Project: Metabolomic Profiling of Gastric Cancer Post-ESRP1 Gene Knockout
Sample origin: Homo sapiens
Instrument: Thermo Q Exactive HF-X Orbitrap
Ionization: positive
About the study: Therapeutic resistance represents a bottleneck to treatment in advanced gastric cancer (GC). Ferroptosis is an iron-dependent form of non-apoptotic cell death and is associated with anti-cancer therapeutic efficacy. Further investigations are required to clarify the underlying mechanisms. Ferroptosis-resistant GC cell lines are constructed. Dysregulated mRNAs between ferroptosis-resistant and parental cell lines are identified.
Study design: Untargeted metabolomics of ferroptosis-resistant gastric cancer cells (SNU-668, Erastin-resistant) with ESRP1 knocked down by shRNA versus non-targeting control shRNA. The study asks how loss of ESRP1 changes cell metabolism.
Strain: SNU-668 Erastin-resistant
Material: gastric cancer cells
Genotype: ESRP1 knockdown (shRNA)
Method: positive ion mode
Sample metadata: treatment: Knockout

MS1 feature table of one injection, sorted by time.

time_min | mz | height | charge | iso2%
7.58 | 180.045 | 1.8e7 | - | -
7.58 | 179.068 | 1.6e7 | - | -
7.59 | 160.037 | 1.5e8 | - | -
7.59 | 99.980 | 2.0e7 | - | -
7.59 | 124.041 | 4.1e7 | 1 | -
7.59 | 193.654 | 3.9e7 | 2 | -
7.60 | 274.017 | 1.7e8 | 1 | 61
7.60 | 254.986 | 1.2e8 | 1 | 60
7.60 | 82.014 | 8.4e7 | - | -
7.60 | 293.048 | 5.8e7 | 1 | 52
7.60 | 278.012 | 2.0e7 | - | -
7.60 | 184.118 | 1.8e7 | 1 | 18
7.60 | 200.113 | 1.7e7 | - | -
7.60 | 231.971 | 1.5e7 | 1 | 48
7.61 | 95.044 | 2.0e8 | - | -
7.61 | 110.009 | 1.9e8 | 1 | 17
7.61 | 83.536 | 1.2e8 | - | -
7.61 | 164.067 | 3.7e7 | - | -
7.61 | 165.087 | 2.2e7 | 1 | -
7.61 | 185.095 | 1.5e7 | - | -
7.62 | 94.045 | 1.2e9 | 1 | -
7.62 | 83.038 | 1.0e8 | - | -
7.62 | 94.547 | 8.7e7 | - | -
7.62 | 161.102 | 2.5e7 | 1 | 15
7.62 | 192.062 | 2.4e7 | 1 | 17
7.62 | 151.035 | 1.2e9 | 1 | 15
7.62 | 170.066 | 9.4e8 | - | -
7.62 | 82.538 | 8.0e8 | 1 | -
7.62 | 284.046 | 4.4e8 | 1 | 26
7.62 | 123.040 | 3.8e8 | 1 | 14
7.62 | 73.532 | 2.8e8 | 1 | -
7.62 | 142.071 | 2.5e8 | 1 | 14
7.62 | 303.077 | 1.5e8 | 1 | 26
7.62 | 152.036 | 1.5e8 | 1 | 8
7.62 | 94.546 | 1.5e8 | - | -
7.62 | 172.064 | 1.4e8 | 1 | -
7.62 | 189.097 | 1.2e8 | 1 | 15
7.62 | 183.098 | 1.0e8 | - | -
7.62 | 171.066 | 9.9e7 | 1 | 9
7.62 | 82.014 | 8.8e7 | 1 | 20
7.62 | 211.093 | 7.8e7 | 1 | 16
7.62 | 138.027 | 5.3e7 | 1 | 14
7.62 | 230.123 | 4.9e7 | 1 | 17
7.62 | 74.531 | 4.0e7 | - | -
7.62 | 169.046 | 3.8e7 | 1 | 22
7.62 | 129.040 | 3.6e7 | - | -
7.62 | 74.033 | 3.5e7 | - | -
7.62 | 103.051 | 3.2e7 | - | -
7.62 | 100.025 | 2.9e7 | - | -
7.62 | 104.560 | 2.4e7 | - | -
7.62 | 141.051 | 2.1e7 | - | -
7.62 | 74.034 | 1.7e7 | - | -
7.62 | 95.546 | 1.7e7 | - | -
7.63 | 265.015 | 2.9e8 | 1 | 28
7.63 | 103.561 | 1.5e8 | - | -
7.63 | 83.536 | 1.2e8 | - | -
7.63 | 241.999 | 7.7e7 | 1 | 28
7.63 | 223.989 | 7.5e7 | 1 | 31
7.63 | 140.056 | 7.3e7 | 1 | -
7.63 | 202.129 | 6.1e7 | - | -
7.63 | 188.077 | 4.5e7 | 1 | 14
7.63 | 261.030 | 4.1e7 | 1 | 26
7.63 | 157.058 | 3.8e7 | 1 | -
7.63 | 143.072 | 3.2e7 | - | -
7.63 | 160.082 | 2.8e7 | - | -
7.63 | 159.087 | 2.5e7 | 1 | -
7.63 | 139.527 | 2.2e7 | - | -
7.63 | 168.050 | 1.7e7 | - | -
7.63 | 104.061 | 1.7e7 | - | -
7.64 | 128.019 | 8.7e7 | 1 | -
7.64 | 243.020 | 2.8e7 | - | -
7.64 | 350.253 | 2.0e7 | 1 | -
7.65 | 91.543 | 3.4e7 | - | -
7.65 | 171.070 | 2.4e7 | - | -
7.67 | 100.025 | 2.7e7 | - | -
7.67 | 111.020 | 1.8e7 | - | -
7.69 | 82.538 | 5.4e8 | - | -
7.69 | 167.013 | 1.7e7 | - | -
7.69 | 128.019 | 5.9e7 | - | -
7.70 | 94.045 | 8.0e8 | - | -
7.70 | 124.041 | 2.9e7 | - | -
7.70 | 125.986 | 1.5e7 | - | -
7.71 | 73.532 | 1.4e8 | - | -
7.74 | 73.532 | 1.0e8 | - | -
7.75 | 84.081 | 2.7e8 | 1 | -
7.76 | 82.066 | 1.5e7 | - | -
7.76 | 82.014 | 3.8e7 | - | -
7.80 | 82.538 | 2.1e8 | - | -
7.83 | 84.081 | 2.7e8 | - | -
7.83 | 82.538 | 1.9e8 | - | -
7.85 | 84.081 | 2.6e8 | - | -
7.85 | 128.019 | 5.4e7 | - | -
7.88 | 80.050 | 2.9e7 | - | -
7.88 | 82.066 | 1.7e7 | - | -
7.89 | 94.045 | 2.0e8 | - | -
7.89 | 82.538 | 1.5e8 | - | -
